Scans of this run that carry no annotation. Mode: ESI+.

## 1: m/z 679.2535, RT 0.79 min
low (≤ 10 %) | 338.111
mid (10–30 %) | 366.138
high (> 30 %) | 337.102, 365.137

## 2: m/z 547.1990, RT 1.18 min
low (≤ 10 %) | 338.058, 339.112
mid (10–30 %) | 233.080, 338.110
high (> 30 %) | 337.105

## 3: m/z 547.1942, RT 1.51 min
low (≤ 10 %) | 339.114
mid (10–30 %) | 233.078, 338.108
high (> 30 %) | 337.105

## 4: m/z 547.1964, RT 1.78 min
low (≤ 10 %) | 339.112
mid (10–30 %) | 233.077, 338.108
high (> 30 %) | 337.105

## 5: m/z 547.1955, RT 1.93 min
low (≤ 10 %) | 234.078, 339.106
mid (10–30 %) | 233.079, 338.109
high (> 30 %) | 337.106

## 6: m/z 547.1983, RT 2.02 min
low (≤ 10 %) | 339.109
mid (10–30 %) | 233.078, 338.107
high (> 30 %) | 337.103

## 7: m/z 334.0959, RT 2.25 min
low (≤ 10 %) | 179.003, 197.013, 215.025
mid (10–30 %) | 150.063
high (> 30 %) | 105.034, 149.060

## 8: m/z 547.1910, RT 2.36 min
low (≤ 10 %) | 105.030, 149.062, 483.976
mid (10–30 %) | 233.079, 338.107
high (> 30 %) | 337.104

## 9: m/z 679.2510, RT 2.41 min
low (≤ 10 %) | 338.106, 367.147, 622.029
mid (10–30 %) | 366.140
high (> 30 %) | 337.105, 365.136

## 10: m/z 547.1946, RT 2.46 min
low (≤ 10 %) | 149.061, 339.116
mid (10–30 %) | 233.077, 338.108
high (> 30 %) | 337.104

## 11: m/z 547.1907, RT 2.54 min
low (≤ 10 %) | 149.061, 285.068, 336.995, 339.109
mid (10–30 %) | 233.080, 338.109
high (> 30 %) | 337.106

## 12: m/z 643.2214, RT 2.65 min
low (≤ 10 %) | 149.059, 279.087, 334.094, 338.105, 367.140, 602.019
mid (10–30 %) | 301.074, 337.106, 366.140
high (> 30 %) | 365.136

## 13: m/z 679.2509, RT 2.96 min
low (≤ 10 %) | 339.106, 365.062, 367.141
mid (10–30 %) | 338.110, 366.138
high (> 30 %) | 337.104, 365.136

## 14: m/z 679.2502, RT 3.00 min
low (≤ 10 %) | 337.045, 367.144
mid (10–30 %) | 338.109, 366.139
high (> 30 %) | 337.104, 365.137

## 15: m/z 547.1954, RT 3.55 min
low (≤ 10 %) | 267.061, 337.040, 339.109
mid (10–30 %) | 233.078, 338.107
high (> 30 %) | 337.104

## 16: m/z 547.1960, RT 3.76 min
low (≤ 10 %) | 234.081, 339.111
mid (10–30 %) | 233.078, 338.108
high (> 30 %) | 337.105

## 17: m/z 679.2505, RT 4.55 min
low (≤ 10 %) | 367.143
mid (10–30 %) | 338.104, 366.140
high (> 30 %) | 337.104, 365.137

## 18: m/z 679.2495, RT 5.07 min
low (≤ 10 %) | 338.111, 339.106, 367.142, 391.079, 622.030
mid (10–30 %) | 366.139
high (> 30 %) | 337.105, 365.137

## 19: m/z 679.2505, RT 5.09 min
low (≤ 10 %) | 367.144, 586.057
mid (10–30 %) | 338.108, 366.140
high (> 30 %) | 337.104, 365.137

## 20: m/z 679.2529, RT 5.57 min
low (≤ 10 %) | 243.098, 338.105, 367.139
mid (10–30 %) | 366.140
high (> 30 %) | 337.105, 365.136

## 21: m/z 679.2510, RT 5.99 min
low (≤ 10 %) | 367.145
mid (10–30 %) | 338.106, 366.140
high (> 30 %) | 337.104, 365.135

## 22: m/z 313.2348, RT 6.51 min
low (≤ 10 %) | 150.064, 215.022
mid (10–30 %) | 105.034
high (> 30 %) | 149.060, 313.234

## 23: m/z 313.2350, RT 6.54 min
low (≤ 10 %) | 150.065
mid (10–30 %) | 313.235
high (> 30 %) | 105.034, 149.059

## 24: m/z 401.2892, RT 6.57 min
low (≤ 10 %) | 115.964, 133.971, 179.005, 197.013, 285.064, 399.079, 399.306
mid (10–30 %) | 149.059, 215.021
high (> 30 %) | 401.288

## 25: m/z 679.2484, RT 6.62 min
low (≤ 10 %) | 337.049, 338.109, 367.146
mid (10–30 %) | 366.136
high (> 30 %) | 337.106, 365.136

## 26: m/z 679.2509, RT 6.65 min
low (≤ 10 %) | 338.107, 367.139
mid (10–30 %) | 366.139
high (> 30 %) | 337.105, 365.137

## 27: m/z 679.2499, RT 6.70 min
low (≤ 10 %) | 367.144
mid (10–30 %) | 338.109, 366.140
high (> 30 %) | 337.105, 365.136

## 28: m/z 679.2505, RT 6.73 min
low (≤ 10 %) | 338.110, 367.142
mid (10–30 %) | 366.139
high (> 30 %) | 337.104, 365.137

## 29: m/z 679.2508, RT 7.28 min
low (≤ 10 %) | 677.297
mid (10–30 %) | 338.109, 366.137
high (> 30 %) | 337.105, 365.135

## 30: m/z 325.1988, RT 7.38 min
low (≤ 10 %) | 197.011, 215.022
mid (10–30 %) | 269.139
high (> 30 %) | 325.197

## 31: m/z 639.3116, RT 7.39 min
low (≤ 10 %) | 327.203
mid (10–30 %) | 326.202, 338.110
high (> 30 %) | 325.198, 337.104

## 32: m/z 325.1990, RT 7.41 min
low (≤ 10 %) | 215.022, 267.050
mid (10–30 %) | 269.135
high (> 30 %) | 325.198

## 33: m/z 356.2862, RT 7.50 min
mid (10–30 %) | 105.035
high (> 30 %) | 356.287

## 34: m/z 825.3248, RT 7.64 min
low (≤ 10 %) | 338.105, 513.217
mid (10–30 %) | 337.105
high (> 30 %) | 511.210, 512.213

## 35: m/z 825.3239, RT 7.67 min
low (≤ 10 %) | 338.107, 513.219
mid (10–30 %) | 337.106
high (> 30 %) | 511.210, 512.214

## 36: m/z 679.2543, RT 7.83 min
low (≤ 10 %) | 338.109, 365.072
mid (10–30 %) | 366.140
high (> 30 %) | 337.104, 365.136

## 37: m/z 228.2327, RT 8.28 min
mid (10–30 %) | 115.964, 116.973, 117.959, 118.086, 133.975, 194.118, 200.972
high (> 30 %) | 124.087, 149.060, 163.076

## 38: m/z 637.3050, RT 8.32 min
low (≤ 10 %) | 394.090, 469.119, 526.181, 583.249
mid (10–30 %) | 337.024
high (> 30 %) | 393.086, 525.179, 581.244, 582.247, 637.305

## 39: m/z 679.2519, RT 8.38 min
mid (10–30 %) | 338.107, 366.139
high (> 30 %) | 337.104, 365.136

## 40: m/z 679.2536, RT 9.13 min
low (≤ 10 %) | 338.112, 364.359, 382.387, 646.628, 677.402
mid (10–30 %) | 366.140, 381.384, 645.627
high (> 30 %) | 337.104, 365.137

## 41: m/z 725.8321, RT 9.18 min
low (≤ 10 %) | 59.053, 117.092, 157.122, 337.110, 467.307, 496.325, 679.465
high (> 30 %) | 725.830

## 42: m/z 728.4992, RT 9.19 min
low (≤ 10 %) | 117.092, 175.130, 447.292, 726.837
mid (10–30 %) | 726.494
high (> 30 %) | 725.496, 725.828, 726.163, 728.498

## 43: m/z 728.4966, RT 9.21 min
low (≤ 10 %) | 621.421, 725.612, 726.825
mid (10–30 %) | 337.105
high (> 30 %) | 725.497, 725.831, 726.166, 726.497, 728.497

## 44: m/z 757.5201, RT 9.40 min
low (≤ 10 %) | 756.513, 757.012, 757.882
high (> 30 %) | 757.518

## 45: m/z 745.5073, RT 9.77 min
low (≤ 10 %) | 87.045, 591.381
high (> 30 %) | 745.513

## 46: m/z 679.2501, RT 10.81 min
low (≤ 10 %) | 270.875, 274.864, 367.141
mid (10–30 %) | 288.882, 338.108, 366.140, 677.416
high (> 30 %) | 337.107, 365.136

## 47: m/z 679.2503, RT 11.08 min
low (≤ 10 %) | 270.870, 288.880, 290.874, 367.146
mid (10–30 %) | 338.109, 366.139, 677.402
high (> 30 %) | 337.104, 365.137

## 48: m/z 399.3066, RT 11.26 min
low (≤ 10 %) | 116.975, 133.979, 264.105, 324.651, 353.183
mid (10–30 %) | 115.963, 352.682
high (> 30 %) | 399.308

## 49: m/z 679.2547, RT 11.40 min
low (≤ 10 %) | 367.135
mid (10–30 %) | 338.106, 366.137, 677.414
high (> 30 %) | 337.106, 365.137

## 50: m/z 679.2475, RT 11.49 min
low (≤ 10 %) | 288.880, 290.879, 677.411
mid (10–30 %) | 338.106
high (> 30 %) | 337.104, 365.137, 366.139

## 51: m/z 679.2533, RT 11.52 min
low (≤ 10 %) | 243.096, 288.880, 338.109, 365.074, 367.135, 677.412
mid (10–30 %) | 366.138
high (> 30 %) | 337.107, 365.135

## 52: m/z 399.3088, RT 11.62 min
low (≤ 10 %) | 115.965, 151.984
high (> 30 %) | 399.310

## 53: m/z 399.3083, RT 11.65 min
low (≤ 10 %) | 115.964, 116.972, 133.972
high (> 30 %) | 399.309

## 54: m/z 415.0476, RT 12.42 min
low (≤ 10 %) | 168.993, 195.012, 230.994
mid (10–30 %) | 105.034, 150.062, 150.985, 212.984, 239.000, 283.025
high (> 30 %) | 149.060

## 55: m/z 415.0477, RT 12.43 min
low (≤ 10 %) | 150.062, 150.984, 194.975, 195.010, 230.998
mid (10–30 %) | 212.986, 239.000, 283.026
high (> 30 %) | 105.034, 149.060

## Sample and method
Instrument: maXis
Study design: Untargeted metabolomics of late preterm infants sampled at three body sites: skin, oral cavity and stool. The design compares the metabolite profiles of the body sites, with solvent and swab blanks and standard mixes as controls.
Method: C18 RP-UPLC maXis Impact positive mode
Run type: blank
